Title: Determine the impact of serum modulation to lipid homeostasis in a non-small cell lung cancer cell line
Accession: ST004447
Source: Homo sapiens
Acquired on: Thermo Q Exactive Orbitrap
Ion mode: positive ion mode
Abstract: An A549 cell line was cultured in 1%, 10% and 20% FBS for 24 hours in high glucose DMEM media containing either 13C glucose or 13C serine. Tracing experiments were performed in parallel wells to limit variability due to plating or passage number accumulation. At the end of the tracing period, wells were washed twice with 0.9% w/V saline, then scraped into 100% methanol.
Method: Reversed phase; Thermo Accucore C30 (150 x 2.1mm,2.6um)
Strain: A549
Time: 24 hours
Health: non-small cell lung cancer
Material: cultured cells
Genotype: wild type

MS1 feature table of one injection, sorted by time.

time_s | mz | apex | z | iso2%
1391 | 845.822 | 1.3e5 | 1 | 67
1391 | 985.844 | 1.2e5 | 1 | 86
1391 | 848.764 | 1.2e5 | - | -
1391 | 983.837 | 1.2e5 | - | -
1392 | 855.784 | 2.1e5 | 1 | -
1393 | 937.835 | 2.9e5 | - | -
1393 | 841.809 | 2.3e5 | 1 | 85
1393 | 863.811 | 1.5e5 | 1 | 62
1393 | 857.791 | 2.9e5 | 1 | 91
1394 | 847.757 | 2.6e5 | - | -
1394 | 911.819 | 2.2e5 | - | -
1394 | 915.833 | 1.0e5 | 1 | 84
1394 | 854.780 | 1.5e5 | - | -
1397 | 1027.841 | 1.6e5 | 1 | -
1398 | 1029.848 | 1.8e5 | 1 | 60
1398 | 1024.831 | 1.2e5 | - | -
1400 | 941.817 | 1.1e5 | - | -
1401 | 940.814 | 1.1e5 | - | -
1402 | 1055.863 | 1.6e5 | - | -
1402 | 1053.857 | 1.1e5 | 1 | -
1402 | 1057.869 | 1.1e5 | - | -
1402 | 1091.804 | 1.3e5 | 2 | -
1403 | 872.770 | 3.6e5 | - | -
1403 | 1004.843 | 1.8e5 | - | -
1403 | 910.786 | 1.2e5 | - | -
1404 | 975.816 | 2.7e5 | - | -
1404 | 1056.866 | 1.0e5 | - | -
1404 | 953.756 | 3.8e5 | 1 | -
1404 | 972.800 | 3.6e5 | 1 | -
1404 | 913.795 | 2.2e5 | 1 | 48
1404 | 1005.848 | 2.2e5 | - | -
1404 | 1000.831 | 1.9e5 | - | -
1404 | 969.729 | 1.2e5 | 1 | -
1405 | 972.740 | 3.1e5 | 1 | 48
1405 | 1003.839 | 2.9e5 | - | -
1405 | 980.840 | 2.7e5 | - | -
1405 | 269.153 | 1.3e5 | - | -
1405 | 956.765 | 9.9e5 | 1 | 39
1405 | 961.844 | 7.2e5 | 1 | 96
1405 | 957.830 | 5.3e5 | 1 | -
1405 | 965.858 | 4.4e5 | 1 | 54
1405 | 974.814 | 2.8e5 | - | -
1406 | 959.837 | 6.4e5 | 1 | -
1406 | 938.777 | 4.1e5 | 1 | 100
1406 | 964.854 | 3.8e5 | - | -
1406 | 1006.851 | 1.3e5 | 1 | -
1406 | 927.741 | 5.1e5 | 1 | 32
1406 | 947.868 | 3.9e5 | 1 | 63
1406 | 981.843 | 1.9e5 | 1 | 42
1406 | 955.760 | 1.8e5 | - | -
1406 | 943.714 | 1.7e5 | 1 | -
1406 | 593.569 | 1.2e5 | - | -
1406 | 960.776 | 1.2e5 | - | -
1406 | 481.157 | 1.1e5 | - | -
1407 | 930.751 | 1.1e6 | 1 | 38
1407 | 700.626 | 9.4e5 | 1 | -
1407 | 943.855 | 5.5e5 | 1 | 82
1407 | 837.764 | 4.1e5 | 1 | 37
1407 | 863.779 | 3.7e5 | 1 | 38
1407 | 936.771 | 3.5e5 | 1 | -
1407 | 942.790 | 3.4e5 | 1 | 63
1407 | 876.783 | 3.2e5 | - | -
1407 | 847.797 | 1.9e5 | 1 | 74
1407 | 683.600 | 1.8e5 | - | -
1407 | 860.769 | 1.7e5 | 1 | -
1407 | 588.353 | 1.3e5 | - | -
1408 | 946.724 | 3.0e5 | 1 | 50
1408 | 834.753 | 2.8e5 | 1 | -
1408 | 934.764 | 2.3e5 | 1 | -
1408 | 976.825 | 1.8e5 | - | -
1408 | 811.748 | 1.6e5 | - | -
1408 | 705.581 | 1.4e5 | - | -
1408 | 688.586 | 1.0e5 | - | -
1408 | 883.806 | 2.1e5 | - | -
1408 | 967.833 | 2.1e5 | - | -
1408 | 845.791 | 1.9e5 | - | -
1408 | 912.763 | 1.7e5 | 1 | -
1408 | 843.783 | 1.5e5 | 1 | -
1408 | 911.759 | 1.2e5 | - | -
1409 | 921.853 | 6.3e5 | 1 | 57
1409 | 977.826 | 5.1e5 | 1 | 84
1409 | 877.786 | 2.5e5 | 1 | -
1409 | 703.213 | 2.3e5 | - | -
1409 | 874.776 | 1.3e5 | - | -
1409 | 617.633 | 1.2e5 | - | -
1409 | 886.816 | 1.2e5 | - | -
1409 | 819.772 | 1.2e5 | - | -
1409 | 821.781 | 1.1e5 | - | -
1409 | 955.793 | 1.1e5 | - | -
1409 | 908.749 | 1.1e5 | - | -
1409 | 1100.274 | 1.0e5 | - | -
1409 | 917.840 | 9.8e5 | 1 | 89
1409 | 540.503 | 7.9e5 | 1 | -
1409 | 903.795 | 7.4e5 | 1 | -
1409 | 896.770 | 7.3e5 | 1 | -
1409 | 812.764 | 7.1e5 | - | -
1409 | 902.793 | 5.8e5 | - | -
1409 | 556.534 | 2.4e5 | 1 | -
1409 | 808.738 | 2.3e5 | 1 | -
1409 | 914.768 | 1.9e5 | 1 | 80
